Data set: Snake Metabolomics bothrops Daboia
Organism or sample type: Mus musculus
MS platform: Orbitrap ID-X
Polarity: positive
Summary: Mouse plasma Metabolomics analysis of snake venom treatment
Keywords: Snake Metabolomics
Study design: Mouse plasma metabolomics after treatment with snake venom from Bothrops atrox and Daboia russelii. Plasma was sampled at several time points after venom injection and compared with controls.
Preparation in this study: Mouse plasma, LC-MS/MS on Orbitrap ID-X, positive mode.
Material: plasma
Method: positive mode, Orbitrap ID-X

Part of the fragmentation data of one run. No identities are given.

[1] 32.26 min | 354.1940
* 116.972|577
* 116.985|491
* 131.000|557
* 140.985|162
* 143.000|345
* 145.016|270
* 153.021|107
* 156.979|95
* 157.016|260
* 158.995|228
* 167.037|129
* 170.995|124
* 173.011|470
* 174.990|988
* 177.006|386
* 181.052|164
* 185.011|166
* 185.047|129
* 187.027|178
* 189.006|999
* 191.021|153
* 195.068|109
* 199.026|176
* 203.022|260
* 313.168|107
* 313.205|167
* 331.178|354
* 349.188|295

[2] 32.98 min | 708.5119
* 327.081|283
* 383.144|401
* 439.207|554
* 495.270|999
* 551.333|444
* 607.396|521
* 663.458|738
* 664.462|39
* 708.516|42

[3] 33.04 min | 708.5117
* 327.081|313
* 383.144|443
* 439.207|553
* 495.270|999
* 496.273|31
* 551.333|447
* 607.396|553
* 663.459|798
* 664.462|39
* 708.517|39

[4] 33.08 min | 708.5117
* 327.081|265
* 383.144|409
* 439.207|509
* 495.270|999
* 496.273|36
* 551.333|433
* 607.396|579
* 663.458|864
* 664.462|35
* 708.517|45

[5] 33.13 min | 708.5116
* 327.081|277
* 383.144|410
* 439.207|523
* 495.270|999
* 496.273|35
* 551.333|437
* 607.396|535
* 663.458|774
* 664.462|36
* 708.517|40

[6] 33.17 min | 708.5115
* 327.081|253
* 383.144|388
* 439.207|540
* 495.270|999
* 496.273|37
* 551.333|417
* 607.396|472
* 663.459|677
* 664.462|31

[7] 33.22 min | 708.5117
* 327.081|307
* 383.144|441
* 439.207|539
* 495.270|999
* 496.273|33
* 551.333|407
* 607.396|488
* 663.459|757
* 708.517|36

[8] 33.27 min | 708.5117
* 327.081|313
* 383.144|449
* 439.207|549
* 495.270|999
* 496.274|33
* 551.333|409
* 607.396|485
* 663.459|720
* 664.461|31

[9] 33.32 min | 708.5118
* 327.081|210
* 383.144|371
* 439.207|491
* 495.270|999
* 551.333|387
* 607.396|535
* 663.458|683

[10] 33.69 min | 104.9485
* 59.069|999
* 72.937|168
* 77.079|42
* 90.948|122
* 91.056|64

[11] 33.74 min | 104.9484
* 59.068|999
* 72.937|166
* 77.079|44
* 90.948|124
* 91.056|65

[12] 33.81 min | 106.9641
* 60.987|209
* 76.928|160
* 78.997|330
* 80.993|113
* 93.013|67
* 97.008|999
* 99.003|731

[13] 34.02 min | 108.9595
* 60.987|280
* 67.055|36
* 74.024|36
* 76.928|50
* 78.997|259
* 80.993|102
* 91.114|37
* 93.013|39
* 95.009|43
* 97.008|999
* 99.003|772
* 100.135|32

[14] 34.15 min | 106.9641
* 58.943|69
* 60.987|112
* 61.084|116
* 74.931|164
* 75.888|59
* 78.997|229
* 93.013|72
* 97.008|999

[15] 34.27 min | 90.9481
* 55.935|213
* 57.935|156
* 58.943|101
* 59.030|42
* 59.931|35
* 60.938|33
* 61.084|37
* 62.961|31
* 72.937|999
* 75.912|30
* 75.936|38
* 90.948|812

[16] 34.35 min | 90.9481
* 55.935|169
* 57.935|46
* 72.937|999
* 90.948|679

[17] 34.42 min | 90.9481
* 55.935|155
* 57.935|44
* 72.937|999
* 90.948|818

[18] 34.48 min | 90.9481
* 55.935|185
* 57.935|46
* 72.937|999
* 90.948|860

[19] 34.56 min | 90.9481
* 55.935|157
* 72.937|999
* 90.948|702

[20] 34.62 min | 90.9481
* 55.935|159
* 72.937|999
* 90.948|843

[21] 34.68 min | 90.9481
* 55.935|154
* 57.935|33
* 72.937|999
* 90.948|738

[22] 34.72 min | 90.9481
* 55.935|144
* 57.935|31
* 72.937|999
* 90.948|783

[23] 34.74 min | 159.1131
* 56.050|40
* 63.943|153
* 64.950|43
* 71.049|42
* 80.945|251
* 81.953|188
* 98.956|103
* 99.964|175
* 112.972|65
* 116.966|492
* 117.974|108
* 130.982|999
* 142.982|55
* 144.998|750
* 156.998|88

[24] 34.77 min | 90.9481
* 55.935|127
* 57.935|41
* 72.937|999
* 90.948|704

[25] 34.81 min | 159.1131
* 56.050|49
* 63.943|127
* 71.049|48
* 80.945|152
* 81.953|63
* 98.956|35
* 99.964|116
* 116.966|641
* 117.974|212
* 130.982|999
* 131.954|88
* 131.990|32
* 142.982|42
* 144.998|746
* 156.998|64

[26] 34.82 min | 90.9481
* 55.935|192
* 72.937|999
* 90.948|782

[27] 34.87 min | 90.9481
* 55.935|141
* 57.935|35
* 72.937|999
* 90.948|794

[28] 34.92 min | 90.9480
* 55.935|176
* 72.937|999
* 90.948|788

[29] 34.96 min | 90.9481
* 55.935|172
* 72.937|999
* 90.948|747

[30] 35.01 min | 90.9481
* 55.935|207
* 72.937|999
* 90.948|797

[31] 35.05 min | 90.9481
* 55.935|161
* 72.937|999
* 90.948|859

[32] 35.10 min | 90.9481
* 55.935|170
* 57.935|49
* 72.937|999
* 90.948|826

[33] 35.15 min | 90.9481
* 55.935|159
* 57.935|37
* 72.937|999
* 90.948|808

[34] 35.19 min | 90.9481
* 55.935|157
* 57.935|35
* 72.937|999
* 90.948|719

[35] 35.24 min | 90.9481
* 55.935|162
* 57.935|31
* 72.937|999
* 90.948|823

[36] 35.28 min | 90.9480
* 55.935|188
* 57.935|34
* 72.937|999
* 90.948|763

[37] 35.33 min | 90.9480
* 55.935|181
* 72.937|999
* 90.948|831

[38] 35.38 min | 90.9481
* 55.935|193
* 72.937|999
* 90.948|853

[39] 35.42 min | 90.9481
* 55.935|175
* 57.935|53
* 58.943|40
* 61.089|31
* 72.937|999
* 90.948|824

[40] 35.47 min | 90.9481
* 55.935|128
* 72.937|999
* 90.948|728

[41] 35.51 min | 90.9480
* 55.935|151
* 57.935|50
* 72.937|999
* 90.948|811

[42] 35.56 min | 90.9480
* 55.935|156
* 57.935|46
* 65.039|39
* 72.937|999
* 90.948|685

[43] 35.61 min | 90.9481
* 55.935|155
* 72.937|999
* 89.104|35
* 90.948|789

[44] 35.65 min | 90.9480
* 55.935|149
* 57.935|34
* 58.943|33
* 72.937|999
* 90.948|810

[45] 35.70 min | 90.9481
* 55.935|174
* 72.937|999
* 88.123|31
* 90.948|775

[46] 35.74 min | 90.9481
* 55.935|247
* 61.071|30
* 72.937|999
* 90.948|847

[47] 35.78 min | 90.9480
* 55.935|170
* 57.935|47
* 72.937|999
* 75.087|35
* 90.948|836

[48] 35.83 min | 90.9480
* 55.935|134
* 57.935|46
* 58.943|43
* 72.937|999
* 90.948|821

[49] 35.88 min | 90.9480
* 55.935|241
* 62.960|31
* 72.937|999
* 90.948|935

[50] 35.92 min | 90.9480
* 55.935|203
* 59.350|43
* 72.937|999
* 73.128|37
* 90.948|955

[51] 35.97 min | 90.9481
* 55.935|191
* 57.935|49
* 57.981|35
* 60.059|32
* 72.937|999
* 75.106|32
* 86.999|38
* 90.948|884
